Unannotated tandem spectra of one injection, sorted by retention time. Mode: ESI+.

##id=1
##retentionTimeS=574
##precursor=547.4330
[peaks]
82.9436=5%,
101.0721=5%,
177.0409=5%,
193.0115=8%,
206.1535=5%,
217.1196=5%,
252.2695=5%,
261.0685=5%,
263.1613=100%,
264.1658=13%,
298.3057=5%,
298.3504=6%,
299.2316=6%,
305.1430=9%,
336.9891=6%,
412.3495=5%,
545.5022=6%,
547.4368=16%

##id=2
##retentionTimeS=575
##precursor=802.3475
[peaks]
89.0605=40%,
119.0526=78%,
121.0510=20%,
133.0861=100%,
134.0903=23%,
145.0685=24%,
147.0473=94%,
163.0786=64%,
167.0548=49%,
177.1138=28%,
205.1244=18%,
207.1038=66%,
221.0871=20%,
239.0950=38%,
251.1290=32%,
299.0604=19%,
799.5955=41%,
800.5790=25%

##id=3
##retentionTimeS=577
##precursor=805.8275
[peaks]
119.0524=9%,
133.0871=8%,
147.0464=5%,
163.0784=5%,
164.0811=5%,
227.2007=87%,
228.2062=5%,
239.0928=5%,
255.2321=51%,
256.2354=9%,
283.2626=100%,
284.2654=21%,
349.1998=5%,
547.3579=6%,
802.5894=13%,
803.5999=39%,
804.3240=75%,
805.8270=82%

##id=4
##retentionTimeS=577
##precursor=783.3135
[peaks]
87.0444=6%,
89.0596=5%,
117.0927=4%,
119.0541=10%,
133.0854=5%,
147.0479=6%,
163.0763=8%,
165.0581=6%,
186.1222=4%,
207.1038=8%,
255.2313=9%,
445.2880=4%,
485.2879=4%,
487.3237=4%,
501.2818=6%,
781.5613=6%,
781.6045=7%,
783.3132=100%

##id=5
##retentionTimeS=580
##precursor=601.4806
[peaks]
90.9772=4%,
163.1100=3%,
235.0943=3%,
261.1469=100%,
262.1497=12%,
263.1619=27%,
264.1633=6%,
275.1629=3%,
309.2816=6%,
343.2206=5%,
345.2023=7%,
346.2025=3%,
347.2199=18%,
348.2225=5%,
541.4473=3%,
599.4662=7%,
599.5455=5%,
601.4829=30%

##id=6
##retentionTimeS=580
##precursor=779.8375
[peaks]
87.0457=39%,
89.0613=42%,
117.0877=51%,
119.0539=39%,
133.0871=43%,
147.0458=36%,
163.0781=46%,
167.0583=43%,
171.1168=31%,
201.1639=43%,
219.1366=30%,
239.0939=30%,
255.2318=74%,
351.7347=32%,
367.2173=33%,
527.3232=33%,
776.5929=41%,
777.5660=100%

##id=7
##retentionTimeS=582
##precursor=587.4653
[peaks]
109.0621=3%,
147.1229=2%,
193.1263=3%,
233.1172=5%,
239.1657=2%,
261.1133=3%,
261.1468=5%,
262.1409=2%,
263.1604=3%,
277.1798=3%,
283.2642=5%,
303.1922=4%,
326.3231=2%,
331.1554=4%,
331.2226=100%,
332.2259=25%,
333.2266=6%,
587.4637=29%

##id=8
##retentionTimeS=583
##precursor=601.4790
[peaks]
87.0447=6%,
255.1559=7%,
261.0168=7%,
261.1465=100%,
262.1482=19%,
263.1594=15%,
264.1697=8%,
275.1622=40%,
275.1980=11%,
281.2473=15%,
289.1764=22%,
290.1809=9%,
345.1990=7%,
347.2199=32%,
372.2251=8%,
535.4252=8%,
599.4625=10%,
601.4766=41%

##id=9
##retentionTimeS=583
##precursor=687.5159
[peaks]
139.0742=8%,
283.2690=9%,
361.2363=14%,
375.2162=16%,
377.2285=17%,
401.2256=10%,
403.2444=23%,
404.2413=8%,
431.2768=68%,
432.2808=27%,
568.8776=8%,
683.5442=13%,
684.4710=9%,
684.5421=39%,
685.4243=10%,
685.4981=19%,
685.5435=30%,
687.5142=100%

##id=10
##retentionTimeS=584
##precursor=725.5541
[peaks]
89.0596=3%,
101.0741=2%,
117.0916=2%,
125.0996=2%,
133.0851=4%,
144.0803=3%,
151.1136=3%,
166.0895=4%,
177.1113=4%,
227.2016=3%,
228.2009=4%,
283.2642=2%,
385.2322=5%,
443.2729=3%,
561.4689=2%,
722.5400=2%,
723.5665=6%,
725.5519=100%

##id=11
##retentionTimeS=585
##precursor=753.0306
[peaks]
133.0847=81%,
167.0591=40%,
177.1116=100%,
178.1170=31%,
188.0979=27%,
189.0960=38%,
223.0606=31%,
225.0428=43%,
239.0892=31%,
239.1421=28%,
281.2436=31%,
283.1766=49%,
349.1825=27%,
401.2261=36%,
435.2898=36%,
523.2795=32%,
613.3358=41%,
750.5425=40%

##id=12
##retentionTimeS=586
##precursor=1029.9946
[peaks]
89.0603=51%,
115.0772=31%,
119.0529=41%,
133.0861=100%,
145.0668=19%,
147.0477=62%,
163.0781=53%,
177.1122=89%,
189.0938=21%,
207.1049=65%,
233.1204=46%,
239.0930=27%,
251.1307=60%,
295.1557=19%,
299.0604=23%,
355.0697=19%,
1027.5126=22%,
1029.9913=41%

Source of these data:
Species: Homo sapiens
Mass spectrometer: maXis
Clinical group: transplant recipients, chronic illness
Time: clinic visit
Method: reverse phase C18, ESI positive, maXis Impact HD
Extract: methanol 100%
Material: face skin swab
Side: Left
Treatment: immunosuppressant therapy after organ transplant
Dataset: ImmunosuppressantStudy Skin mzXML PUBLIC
